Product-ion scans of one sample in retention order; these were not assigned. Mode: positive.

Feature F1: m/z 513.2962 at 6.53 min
301.845 (52), 276.155 (104), 265.165 (148), 257.816 (60), 254.143 (104), 243.151 (107), 232.130 (212), 221.139 (198), 210.116 (210), 199.125 (187), 188.104 (295), 178.114 (52), 177.112 (568), 168.106 (90), 166.090 (269), 155.098 (168), 146.094 (214), 144.076 (407), 133.085 (999), 131.069 (70), 124.079 (260), 102.067 (285)

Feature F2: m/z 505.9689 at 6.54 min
505.970 (36), 504.218 (31), 502.288 (45), 501.788 (34), 464.307 (43), 309.191 (34), 265.165 (154), 243.151 (131), 221.139 (372), 199.125 (278), 190.120 (31), 177.112 (635), 175.097 (40), 168.107 (87), 155.099 (483), 146.093 (310), 134.089 (52), 133.086 (999), 131.071 (66), 124.080 (392), 117.090 (67), 102.066 (318)

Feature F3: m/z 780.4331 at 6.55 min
780.441 (518), 777.957 (67), 397.242 (65), 392.190 (56), 309.193 (64), 265.164 (185), 243.152 (95), 221.138 (151), 212.133 (61), 199.127 (112), 188.103 (55), 177.113 (469), 175.095 (70), 166.090 (147), 155.099 (201), 146.093 (105), 134.090 (53), 133.085 (999), 131.070 (58), 124.079 (180), 117.090 (63), 102.067 (78)

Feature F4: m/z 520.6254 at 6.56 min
477.309 (73), 476.305 (162), 309.194 (41), 265.165 (139), 262.129 (49), 261.135 (113), 260.132 (759), 250.159 (139), 243.151 (196), 221.138 (390), 214.126 (41), 199.125 (295), 177.112 (716), 168.107 (80), 155.099 (421), 146.093 (214), 134.088 (48), 133.085 (999), 131.070 (52), 124.080 (357), 117.090 (70), 102.066 (273)

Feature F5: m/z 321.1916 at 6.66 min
306.148 (402), 304.170 (149), 279.120 (182), 278.118 (999), 252.139 (118), 251.128 (80), 250.124 (290), 226.124 (97), 224.143 (66), 224.107 (76), 213.112 (152), 212.106 (324), 185.118 (74), 184.075 (85), 182.096 (115), 162.090 (108), 146.096 (65), 143.084 (83), 141.069 (85), 115.052 (66), 112.075 (88), 107.049 (193)

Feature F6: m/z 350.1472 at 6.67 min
303.184 (44), 303.149 (30), 302.156 (27), 259.134 (61), 258.129 (83), 250.067 (28), 232.134 (62), 222.127 (27), 195.103 (26), 193.079 (36), 184.111 (27), 146.097 (25), 142.026 (384), 132.087 (117), 131.085 (999), 130.065 (69), 129.070 (56), 128.060 (21), 121.076 (23), 117.069 (86), 105.069 (90), 105.032 (39)

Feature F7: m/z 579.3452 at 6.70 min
353.218 (36), 309.192 (59), 287.179 (38), 265.165 (175), 243.152 (205), 221.139 (368), 199.125 (310), 190.120 (59), 188.103 (40), 177.112 (628), 175.097 (44), 168.107 (86), 166.091 (32), 155.099 (412), 146.093 (193), 144.076 (41), 134.089 (55), 133.085 (999), 131.070 (42), 124.080 (373), 117.090 (45), 102.067 (352)

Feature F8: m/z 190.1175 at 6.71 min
164.106 (50), 163.087 (194), 162.127 (175), 155.060 (140), 147.098 (56), 147.080 (239), 146.096 (430), 144.081 (85), 131.072 (355), 130.065 (409), 129.069 (999), 128.062 (456), 127.054 (77), 119.085 (117), 118.063 (101), 117.057 (206), 115.054 (99), 106.065 (70), 105.069 (699), 105.033 (57), 103.053 (178), 99.066 (59)

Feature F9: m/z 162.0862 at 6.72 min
155.060 (94), 143.071 (37), 129.069 (22), 128.061 (57), 127.054 (74), 126.045 (20), 121.085 (51), 120.080 (547), 119.073 (25), 118.064 (96), 117.069 (340), 116.056 (27), 115.054 (316), 105.044 (87), 104.056 (50), 103.053 (999), 102.044 (31), 95.049 (31)

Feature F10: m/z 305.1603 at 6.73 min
303.186 (441), 292.170 (43), 277.133 (21), 221.120 (40), 220.113 (25), 213.134 (93), 212.131 (472), 211.123 (54), 205.101 (28), 184.096 (170), 183.092 (999), 171.088 (29), 170.084 (264), 146.096 (108), 144.080 (34), 134.096 (26), 131.073 (21), 130.067 (26), 129.069 (120), 117.069 (23), 99.090 (44), 97.075 (24)

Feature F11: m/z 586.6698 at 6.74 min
586.663 (99), 584.148 (95), 540.321 (87), 265.164 (131), 243.150 (92), 232.131 (119), 221.139 (308), 210.116 (119), 199.124 (89), 188.102 (259), 177.112 (457), 168.107 (142), 166.091 (153), 155.098 (181), 146.094 (236), 144.076 (192), 133.085 (999), 124.080 (256), 123.060 (80), 117.090 (78), 103.038 (105), 102.066 (176)

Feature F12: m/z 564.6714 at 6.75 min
562.304 (89), 562.211 (136), 309.196 (93), 265.165 (177), 248.126 (98), 243.150 (268), 221.138 (303), 211.113 (89), 210.114 (97), 205.117 (87), 199.126 (213), 188.105 (86), 178.113 (91), 177.113 (503), 168.107 (99), 166.091 (200), 155.098 (279), 146.094 (252), 133.085 (999), 124.080 (326), 117.093 (83), 102.066 (406)

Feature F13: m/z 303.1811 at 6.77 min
303.185 (818), 277.133 (22), 221.120 (52), 213.134 (108), 212.131 (681), 211.123 (62), 205.101 (36), 184.096 (157), 183.092 (999), 171.087 (24), 170.084 (255)

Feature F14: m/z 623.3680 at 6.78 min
309.191 (51), 287.178 (46), 265.165 (154), 243.152 (181), 232.130 (37), 221.138 (374), 210.116 (54), 199.125 (322), 190.120 (56), 188.103 (54), 177.112 (620), 168.107 (100), 166.090 (79), 155.099 (373), 146.093 (196), 144.076 (54), 134.088 (63), 133.085 (999), 131.069 (61), 124.080 (270), 117.091 (56), 102.066 (262)

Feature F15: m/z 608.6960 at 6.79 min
309.191 (77), 287.179 (45), 265.165 (153), 243.151 (185), 221.138 (381), 210.115 (43), 199.126 (297), 190.120 (53), 178.116 (51), 177.112 (632), 168.107 (127), 166.090 (42), 155.098 (382), 146.093 (227), 144.075 (59), 134.089 (67), 133.085 (999), 131.069 (80), 124.080 (315), 117.091 (65), 111.072 (40), 102.066 (286)

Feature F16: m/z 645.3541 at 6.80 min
645.361 (999), 643.707 (165), 276.156 (100), 265.165 (126), 254.143 (142), 243.150 (98), 232.130 (154), 221.138 (242), 210.117 (234), 199.125 (160), 188.103 (323), 177.112 (499), 168.107 (79), 166.091 (395), 155.098 (170), 146.093 (122), 144.076 (312), 133.085 (810), 131.069 (63), 124.080 (198), 117.090 (68), 102.067 (179)

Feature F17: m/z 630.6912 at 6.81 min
630.687 (344), 287.170 (76), 276.157 (97), 265.165 (211), 254.143 (177), 243.151 (176), 232.130 (221), 221.138 (255), 210.116 (235), 199.125 (163), 188.103 (335), 178.115 (90), 177.113 (609), 168.107 (117), 166.090 (330), 155.099 (265), 146.093 (187), 144.076 (411), 133.085 (999), 124.080 (287), 117.090 (93), 102.066 (198)

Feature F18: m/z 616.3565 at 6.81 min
309.190 (79), 265.165 (195), 254.143 (209), 243.149 (151), 232.129 (198), 221.139 (473), 210.117 (155), 199.126 (252), 194.108 (81), 188.104 (365), 177.111 (736), 175.097 (87), 168.107 (144), 166.091 (290), 155.098 (281), 146.093 (226), 144.077 (231), 133.085 (999), 124.080 (408), 123.060 (102), 117.089 (82), 102.066 (293)

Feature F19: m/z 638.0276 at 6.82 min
309.191 (80), 287.178 (54), 265.164 (198), 243.152 (241), 232.130 (46), 221.139 (369), 199.125 (304), 190.119 (48), 188.103 (58), 177.112 (739), 175.097 (62), 168.107 (120), 166.090 (64), 155.099 (365), 146.093 (239), 144.077 (57), 134.088 (52), 133.085 (999), 131.070 (68), 124.080 (338), 117.090 (92), 102.067 (237)

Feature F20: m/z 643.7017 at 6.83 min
643.708 (94), 276.156 (101), 265.164 (163), 254.143 (180), 243.152 (122), 232.130 (249), 221.139 (322), 210.117 (214), 199.125 (175), 188.103 (319), 177.112 (655), 175.096 (76), 168.107 (119), 166.090 (293), 155.099 (321), 146.094 (225), 144.076 (394), 133.085 (999), 131.069 (73), 124.080 (316), 117.090 (97), 102.066 (166)

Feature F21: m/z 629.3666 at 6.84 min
374.140 (86), 287.177 (97), 265.166 (104), 260.130 (115), 243.151 (99), 232.130 (90), 221.138 (307), 212.134 (85), 210.116 (214), 199.125 (255), 190.119 (83), 188.103 (133), 177.112 (589), 168.107 (84), 166.090 (235), 155.099 (227), 146.093 (260), 145.072 (80), 144.076 (129), 133.086 (999), 124.079 (418), 102.066 (207)

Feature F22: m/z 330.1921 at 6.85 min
327.185 (158), 311.118 (121), 285.080 (116), 283.122 (104), 269.201 (162), 269.074 (476), 250.113 (190), 241.043 (124), 233.117 (201), 232.113 (999), 228.102 (100), 200.107 (122), 184.112 (292), 182.049 (476), 164.103 (110), 163.098 (148), 156.081 (400), 144.044 (163), 129.068 (205), 115.055 (112), 107.048 (269), 105.033 (112)

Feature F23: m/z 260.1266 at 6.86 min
226.122 (55), 214.126 (376), 212.128 (145), 194.118 (48), 170.081 (45), 167.126 (48), 166.123 (395), 156.102 (59), 153.114 (70), 151.099 (53), 148.112 (54), 133.048 (48), 132.056 (67), 131.052 (999), 130.068 (58), 124.075 (101), 114.054 (43), 112.111 (46), 110.059 (101), 101.059 (97), 98.059 (61), 96.080 (45)

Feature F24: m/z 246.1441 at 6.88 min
229.142 (145), 228.138 (999), 187.094 (79), 186.091 (626), 185.083 (405), 184.076 (420), 182.050 (165), 173.083 (77), 172.076 (173), 170.060 (65), 168.081 (68), 168.057 (130), 158.096 (180), 157.088 (66), 156.080 (56), 144.080 (79), 143.072 (209), 141.069 (124), 134.045 (85), 117.069 (170), 116.061 (152), 115.053 (165)

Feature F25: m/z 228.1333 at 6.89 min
226.124 (257), 186.091 (767), 185.083 (564), 184.076 (999), 173.082 (121), 172.076 (134), 170.060 (225), 168.081 (229), 158.096 (241), 156.080 (480), 144.080 (206), 143.073 (426), 141.069 (305), 140.062 (149), 130.066 (144), 129.068 (356), 128.063 (191), 117.069 (481), 116.060 (284), 115.053 (607), 112.075 (536), 103.053 (466)

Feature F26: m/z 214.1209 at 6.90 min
214.124 (754), 212.128 (128), 166.123 (257), 156.078 (106), 155.077 (126), 154.117 (104), 154.070 (116), 153.114 (683), 152.107 (280), 143.083 (151), 138.129 (160), 138.091 (313), 136.076 (196), 130.065 (196), 128.061 (139), 124.075 (999), 115.055 (129), 110.059 (291), 103.054 (162), 98.095 (117), 98.059 (245), 96.079 (104)

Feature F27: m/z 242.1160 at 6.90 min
229.141 (38), 228.138 (999), 226.123 (58), 186.091 (614), 185.083 (340), 184.075 (359), 173.083 (66), 172.076 (148), 170.060 (49), 168.081 (44), 168.058 (82), 158.097 (152), 157.089 (58), 156.081 (63), 144.081 (71), 143.072 (165), 141.070 (105), 129.069 (56), 128.062 (74), 117.069 (157), 116.061 (142), 115.054 (140)

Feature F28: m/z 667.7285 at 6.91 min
321.162 (135), 309.191 (117), 287.178 (93), 265.165 (183), 260.133 (62), 243.152 (220), 232.129 (67), 221.138 (311), 212.132 (60), 210.116 (84), 199.125 (297), 188.103 (105), 177.112 (642), 175.098 (74), 168.107 (87), 155.099 (382), 146.093 (239), 144.077 (56), 133.085 (999), 131.069 (99), 124.080 (365), 102.066 (181)

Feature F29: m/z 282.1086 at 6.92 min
280.189 (125), 263.164 (431), 256.113 (124), 244.112 (999), 243.106 (480), 235.167 (157), 220.088 (423), 217.098 (134), 205.100 (148), 205.076 (169), 202.078 (214), 192.094 (430), 191.085 (319), 132.082 (120), 131.085 (458), 131.051 (135), 130.066 (197), 129.069 (162), 116.061 (143), 115.053 (183), 105.068 (206), 103.053 (127)

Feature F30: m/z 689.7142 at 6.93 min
689.720 (269), 687.738 (115), 321.160 (95), 276.155 (86), 265.165 (131), 254.143 (195), 243.152 (162), 232.130 (183), 221.139 (286), 210.117 (257), 199.125 (176), 188.103 (325), 177.112 (686), 168.107 (170), 166.090 (387), 155.098 (171), 146.093 (239), 144.076 (309), 134.088 (87), 133.085 (999), 124.080 (183), 102.067 (223)

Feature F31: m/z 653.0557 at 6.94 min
321.161 (197), 309.190 (90), 291.185 (96), 265.167 (129), 243.151 (168), 232.129 (90), 221.138 (228), 210.116 (120), 199.127 (231), 190.120 (70), 188.104 (122), 177.112 (574), 166.089 (172), 155.100 (152), 146.094 (193), 144.076 (117), 134.089 (90), 133.085 (999), 131.068 (88), 124.080 (327), 117.089 (114), 102.066 (298)

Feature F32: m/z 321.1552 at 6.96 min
319.181 (90), 306.151 (64), 305.138 (58), 304.133 (253), 288.162 (63), 263.089 (189), 262.086 (999), 250.086 (87), 235.094 (91), 234.091 (582), 217.088 (72), 216.081 (96), 206.097 (224), 204.082 (72), 191.085 (149), 188.071 (57), 179.085 (76), 115.054 (58), 107.048 (53), 105.033 (52), 103.053 (389), 98.060 (85)

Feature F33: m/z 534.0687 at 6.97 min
309.191 (42), 265.165 (98), 243.151 (126), 221.139 (321), 212.133 (36), 199.125 (253), 190.119 (60), 188.103 (49), 177.112 (603), 175.097 (33), 168.107 (149), 166.090 (51), 155.099 (362), 146.093 (366), 144.076 (55), 134.088 (52), 133.085 (999), 131.069 (56), 124.080 (501), 117.090 (50), 111.072 (38), 102.066 (461)

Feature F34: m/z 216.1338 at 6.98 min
214.127 (132), 170.096 (419), 168.080 (151), 155.064 (119), 154.065 (144), 153.114 (166), 153.070 (139), 152.060 (102), 144.084 (82), 143.085 (725), 142.066 (292), 140.049 (98), 130.066 (183), 129.068 (288), 128.061 (999), 124.075 (150), 116.059 (180), 115.053 (966), 110.059 (243), 108.080 (72), 105.070 (110), 103.053 (95)

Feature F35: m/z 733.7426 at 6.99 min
733.750 (490), 732.099 (152), 731.762 (170), 276.156 (187), 265.164 (162), 254.143 (194), 232.129 (238), 221.138 (395), 210.117 (307), 199.124 (233), 188.103 (446), 177.112 (792), 168.106 (190), 166.090 (479), 155.099 (253), 146.093 (183), 144.077 (352), 133.085 (999), 131.070 (143), 124.080 (211), 117.090 (142), 102.066 (219)

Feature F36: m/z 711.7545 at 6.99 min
709.061 (73), 287.180 (85), 265.164 (169), 243.149 (147), 232.129 (92), 221.138 (322), 210.116 (107), 199.125 (318), 190.122 (129), 177.113 (602), 175.096 (91), 168.107 (113), 166.090 (129), 155.099 (297), 146.093 (267), 144.076 (116), 134.088 (82), 133.085 (999), 124.080 (268), 117.090 (95), 113.059 (77), 102.066 (185)

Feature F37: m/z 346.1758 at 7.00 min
346.180 (546), 344.165 (75), 343.165 (116), 342.160 (96), 329.201 (45), 327.185 (79), 319.180 (70), 288.140 (38), 236.107 (37), 235.089 (43), 227.128 (88), 226.143 (235), 225.138 (999), 185.108 (45), 147.091 (54), 144.079 (40), 131.087 (45), 130.065 (51), 129.069 (46), 117.070 (101), 115.054 (35), 105.032 (109)

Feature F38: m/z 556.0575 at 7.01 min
464.310 (38), 309.190 (57), 279.841 (50), 265.165 (107), 243.152 (124), 221.139 (311), 199.125 (250), 190.120 (65), 188.103 (60), 177.112 (609), 175.096 (44), 168.107 (137), 166.090 (53), 155.098 (393), 146.093 (291), 144.076 (52), 134.089 (39), 133.085 (999), 131.069 (51), 124.080 (458), 117.090 (58), 102.066 (361)

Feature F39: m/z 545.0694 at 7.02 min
309.192 (57), 282.113 (131), 279.840 (49), 265.165 (116), 260.132 (109), 243.152 (183), 221.139 (408), 199.126 (292), 190.120 (61), 188.104 (83), 177.112 (709), 168.108 (139), 166.090 (70), 155.099 (422), 146.093 (286), 144.076 (110), 134.088 (50), 133.086 (999), 131.070 (84), 124.080 (734), 117.091 (82), 102.066 (526)

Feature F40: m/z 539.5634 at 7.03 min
537.303 (88), 331.110 (92), 283.118 (97), 282.112 (388), 265.165 (110), 260.131 (366), 254.141 (90), 243.151 (248), 232.131 (124), 221.138 (231), 199.124 (137), 190.120 (90), 177.112 (563), 168.107 (204), 166.090 (243), 155.098 (419), 146.093 (272), 144.077 (223), 133.085 (999), 124.080 (638), 117.091 (144), 102.066 (484)

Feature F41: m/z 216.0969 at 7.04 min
171.099 (67), 170.096 (580), 169.088 (87), 168.081 (119), 156.064 (20), 155.062 (122), 154.068 (59), 153.069 (178), 152.062 (76), 144.088 (122), 143.085 (999), 142.065 (389), 141.070 (66), 140.049 (71), 130.073 (62), 129.068 (359), 128.061 (915), 127.054 (57), 117.067 (39), 116.058 (112), 115.053 (840), 103.053 (28)

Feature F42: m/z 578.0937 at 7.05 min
309.191 (55), 265.165 (133), 243.151 (158), 232.130 (42), 221.138 (339), 210.116 (41), 199.125 (242), 190.120 (81), 188.103 (49), 177.112 (591), 175.096 (41), 168.107 (152), 166.090 (59), 155.099 (356), 146.093 (306), 144.077 (70), 134.089 (41), 133.085 (999), 131.069 (42), 124.080 (452), 117.090 (60), 102.066 (373)

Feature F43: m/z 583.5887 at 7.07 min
309.190 (57), 287.170 (50), 265.164 (112), 254.143 (68), 243.151 (161), 232.129 (91), 221.138 (286), 210.116 (109), 199.125 (273), 190.120 (75), 188.104 (155), 177.112 (653), 168.107 (185), 166.089 (140), 155.099 (336), 146.093 (327), 144.076 (207), 133.085 (999), 131.070 (61), 124.080 (402), 117.090 (64), 102.066 (361)

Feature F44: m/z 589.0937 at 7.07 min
309.190 (68), 279.841 (38), 265.164 (146), 243.152 (159), 221.139 (315), 210.117 (42), 199.125 (271), 190.120 (76), 188.103 (50), 177.112 (639), 175.097 (45), 168.107 (153), 166.090 (64), 155.098 (355), 146.093 (310), 144.077 (62), 134.088 (49), 133.085 (999), 131.070 (47), 124.080 (472), 117.090 (56), 102.066 (399)

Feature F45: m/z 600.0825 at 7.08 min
600.084 (58), 309.190 (72), 265.165 (149), 243.152 (145), 232.130 (50), 221.138 (337), 210.116 (60), 199.125 (255), 190.120 (91), 188.103 (92), 177.112 (647), 168.107 (176), 166.090 (111), 155.098 (332), 146.093 (309), 144.076 (97), 134.089 (56), 133.085 (999), 131.069 (54), 124.080 (449), 117.090 (67), 102.066 (377)

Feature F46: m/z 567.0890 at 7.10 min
565.376 (97), 564.253 (58), 265.162 (106), 243.151 (129), 232.130 (113), 222.142 (54), 221.139 (191), 212.133 (83), 210.116 (58), 199.124 (171), 188.103 (75), 177.112 (453), 168.106 (110), 166.090 (161), 155.098 (300), 146.093 (407), 144.077 (155), 133.085 (999), 124.079 (525), 117.092 (126), 111.072 (60), 102.066 (403)

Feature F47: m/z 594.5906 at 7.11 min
309.192 (83), 303.186 (59), 265.164 (109), 254.142 (64), 243.151 (148), 232.129 (107), 221.138 (321), 210.117 (103), 199.125 (226), 190.121 (79), 188.102 (92), 177.112 (620), 168.107 (123), 166.090 (176), 155.099 (337), 146.093 (314), 144.076 (160), 133.085 (999), 131.069 (77), 124.080 (421), 117.090 (60), 102.066 (323)

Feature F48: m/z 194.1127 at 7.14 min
192.048 (332), 166.086 (220), 152.070 (155), 148.111 (346), 138.091 (145), 133.088 (327), 132.080 (252), 131.072 (134), 130.065 (172), 124.039 (95), 123.026 (137), 122.096 (98), 121.010 (999), 120.080 (545), 118.064 (151), 115.054 (189), 107.072 (127), 106.064 (271), 105.069 (146), 103.053 (104), 96.079 (95), 95.084 (95)

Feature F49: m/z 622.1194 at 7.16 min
309.192 (77), 287.177 (52), 265.165 (162), 243.151 (158), 221.138 (346), 212.134 (53), 199.125 (257), 190.120 (80), 188.103 (70), 177.112 (640), 175.097 (52), 168.107 (142), 166.090 (79), 155.099 (361), 146.093 (303), 144.077 (71), 133.085 (999), 131.070 (59), 124.080 (438), 117.090 (89), 111.071 (43), 102.066 (367)

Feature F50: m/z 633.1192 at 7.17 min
309.191 (85), 265.164 (173), 243.151 (188), 232.129 (51), 221.139 (385), 210.116 (68), 199.125 (321), 190.119 (86), 188.103 (93), 178.115 (55), 177.112 (662), 168.107 (175), 166.090 (102), 155.098 (359), 146.093 (313), 144.077 (106), 134.089 (54), 133.085 (999), 124.080 (505), 117.090 (100), 111.072 (53), 102.066 (390)

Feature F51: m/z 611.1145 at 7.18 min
353.219 (51), 279.820 (53), 265.164 (145), 254.143 (64), 243.152 (151), 232.130 (73), 221.139 (305), 199.126 (196), 190.120 (114), 188.102 (150), 177.113 (699), 175.095 (64), 168.107 (170), 166.090 (190), 155.098 (325), 146.094 (289), 144.077 (183), 133.085 (999), 131.070 (62), 124.080 (591), 117.090 (66), 102.067 (408)

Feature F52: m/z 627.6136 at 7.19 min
625.690 (71), 625.352 (80), 276.156 (86), 265.166 (153), 243.151 (142), 232.129 (77), 221.138 (331), 210.117 (87), 199.125 (212), 190.120 (159), 188.103 (194), 177.112 (682), 168.107 (227), 166.090 (268), 155.098 (313), 146.092 (319), 144.077 (167), 133.085 (999), 131.070 (84), 124.080 (454), 117.091 (110), 102.067 (492)

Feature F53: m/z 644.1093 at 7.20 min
309.191 (69), 265.165 (170), 254.143 (41), 243.152 (174), 232.130 (49), 221.138 (289), 210.116 (61), 199.125 (257), 190.120 (73), 188.103 (94), 177.112 (624), 168.107 (190), 166.090 (81), 155.099 (346), 146.093 (318), 144.077 (59), 134.088 (45), 133.085 (999), 131.070 (54), 124.080 (437), 117.090 (62), 102.066 (329)

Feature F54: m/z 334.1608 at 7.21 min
292.098 (138), 291.095 (372), 287.118 (74), 285.106 (127), 270.147 (65), 259.118 (68), 258.115 (200), 252.127 (69), 249.060 (172), 248.053 (61), 239.072 (156), 238.069 (999), 231.092 (186), 228.121 (67), 227.118 (405), 217.089 (125), 204.104 (87), 199.087 (113), 186.093 (57), 163.087 (57), 130.064 (504), 117.070 (78)

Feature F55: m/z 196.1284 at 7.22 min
178.123 (694), 163.099 (107), 151.130 (115), 150.127 (999), 150.090 (96), 149.119 (116), 149.083 (321), 148.111 (160), 148.075 (86), 140.070 (121), 136.109 (97), 135.103 (300), 134.096 (500), 123.099 (74), 122.095 (681), 121.087 (696), 120.080 (916), 108.080 (300), 107.084 (316), 107.072 (154), 106.064 (403), 105.069 (159)

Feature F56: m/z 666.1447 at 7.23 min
309.191 (112), 265.165 (242), 254.142 (58), 243.152 (209), 232.129 (71), 221.139 (430), 212.133 (73), 210.116 (70), 199.125 (338), 190.120 (100), 188.103 (127), 177.112 (737), 168.107 (175), 166.090 (122), 155.098 (396), 146.093 (261), 144.076 (101), 134.088 (82), 133.085 (999), 124.080 (472), 117.090 (109), 102.066 (310)

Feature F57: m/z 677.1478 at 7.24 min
309.191 (62), 265.165 (187), 254.142 (62), 243.151 (166), 232.129 (60), 221.138 (358), 212.134 (53), 210.117 (66), 199.125 (233), 190.120 (105), 188.104 (106), 177.112 (659), 168.107 (156), 166.090 (118), 155.099 (290), 146.093 (290), 144.077 (112), 133.085 (999), 131.070 (67), 124.080 (420), 117.091 (84), 102.066 (354)

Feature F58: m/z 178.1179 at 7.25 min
150.128 (610), 150.096 (182), 149.081 (211), 136.110 (188), 134.096 (700), 132.044 (185), 130.065 (169), 129.070 (191), 128.061 (263), 122.095 (279), 121.088 (665), 120.080 (999), 118.064 (162), 117.068 (243), 115.054 (289), 108.080 (402), 107.000 (191), 106.064 (227), 103.053 (178), 101.002 (555), 98.060 (149), 96.080 (214)

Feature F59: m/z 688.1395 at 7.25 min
688.136 (70), 309.192 (63), 265.165 (180), 254.143 (63), 243.151 (152), 232.129 (71), 221.138 (320), 210.117 (93), 199.126 (233), 190.120 (115), 188.103 (116), 177.112 (648), 168.106 (125), 166.090 (124), 155.098 (315), 146.093 (305), 144.076 (122), 133.085 (999), 131.069 (71), 124.080 (400), 117.091 (109), 102.066 (288)

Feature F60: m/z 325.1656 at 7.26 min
325.170 (999), 323.184 (64), 311.176 (423), 283.123 (75), 280.181 (94), 240.133 (50), 239.130 (317), 225.138 (124), 220.132 (68), 212.144 (52), 202.123 (50), 196.112 (54), 163.074 (60), 152.947 (57), 147.079 (86), 146.094 (50), 145.063 (78), 131.084 (52), 129.070 (79), 107.048 (242), 105.069 (73), 100.073 (66)

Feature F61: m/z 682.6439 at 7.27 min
442.159 (126), 265.165 (133), 254.143 (78), 243.153 (147), 232.129 (166), 221.138 (348), 210.116 (133), 199.125 (266), 190.120 (123), 188.103 (169), 177.112 (670), 168.107 (88), 166.090 (171), 155.099 (280), 146.094 (348), 144.076 (186), 133.086 (999), 131.070 (100), 124.080 (400), 117.091 (85), 111.073 (63), 102.067 (277)

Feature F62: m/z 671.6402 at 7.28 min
669.454 (164), 486.147 (90), 443.159 (91), 442.159 (174), 265.165 (187), 254.144 (134), 243.153 (164), 232.131 (170), 221.139 (336), 210.116 (161), 199.125 (221), 188.104 (207), 177.112 (695), 168.106 (240), 166.090 (234), 155.098 (140), 146.093 (430), 144.077 (260), 133.085 (999), 124.080 (427), 117.089 (113), 102.066 (302)

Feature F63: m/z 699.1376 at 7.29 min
442.159 (58), 309.192 (71), 265.165 (202), 243.151 (148), 232.130 (55), 221.138 (360), 212.132 (55), 210.117 (79), 199.125 (238), 190.119 (75), 188.103 (132), 177.112 (657), 168.107 (137), 166.090 (123), 155.099 (254), 146.093 (292), 144.077 (138), 133.085 (999), 131.069 (73), 124.080 (381), 117.090 (105), 102.067 (245)

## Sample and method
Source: Photorhabdus or Xenorhabdus
Acquired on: impact
Preparation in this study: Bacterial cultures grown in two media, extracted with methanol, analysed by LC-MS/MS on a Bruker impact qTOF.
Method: Bruker impact qTOF LC-MS/MS
Material: bacterial culture extract
Extract: methanol
Data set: PhotoXeno Thai screen
Repository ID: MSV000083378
